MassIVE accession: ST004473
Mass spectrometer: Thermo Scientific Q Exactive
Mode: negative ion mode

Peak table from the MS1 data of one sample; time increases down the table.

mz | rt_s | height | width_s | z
178.951 | 789 | 6.8e4 | 6 | -
612.829 | 789 | 6.7e4 | 6 | -
129.019 | 789 | 6.0e4 | 73 | -
142.051 | 789 | 5.1e4 | 190 | -
122.022 | 789 | 4.9e4 | 30 | -
144.067 | 789 | 4.6e4 | 128 | -
100.010 | 789 | 3.7e4 | 250 | -
103.040 | 791 | 2.1e5 | 273 | -
197.885 | 791 | 1.8e5 | 8 | -
456.809 | 791 | 1.4e5 | 10 | -
320.828 | 791 | 1.1e5 | 7 | -
156.927 | 791 | 9.2e4 | 7 | -
143.916 | 791 | 8.4e4 | 11 | -
318.827 | 791 | 7.6e4 | 7 | -
317.828 | 791 | 6.6e4 | 7 | -
576.758 | 791 | 4.8e4 | 7 | -
270.926 | 792 | 2.9e5 | 6 | -
112.052 | 792 | 2.8e5 | 240 | -
135.895 | 792 | 2.1e5 | 16 | -
283.044 | 792 | 1.8e5 | 10 | -
238.892 | 792 | 1.7e5 | 13 | -
358.841 | 792 | 1.5e5 | 11 | -
343.898 | 792 | 1.4e5 | 4 | -
337.900 | 792 | 1.3e5 | 4 | -
253.914 | 792 | 1.2e5 | 4 | -
254.911 | 792 | 9.7e4 | 6 | -
294.831 | 792 | 7.9e4 | 8 | -
478.790 | 792 | 7.0e4 | 7 | -
314.829 | 792 | 6.1e4 | 8 | -
322.830 | 792 | 5.5e4 | 7 | -
319.828 | 792 | 4.5e4 | 7 | -
330.893 | 792 | 4.1e4 | 6 | -
316.828 | 792 | 4.0e4 | 7 | -
217.976 | 793 | 3.6e5 | 6 | -
285.002 | 793 | 3.2e5 | 7 | -
273.883 | 793 | 2.7e5 | 7 | -
216.854 | 793 | 2.7e5 | 6 | -
196.903 | 793 | 2.5e5 | 10 | -
173.986 | 793 | 2.4e5 | 6 | -
196.904 | 793 | 2.0e5 | 9 | -
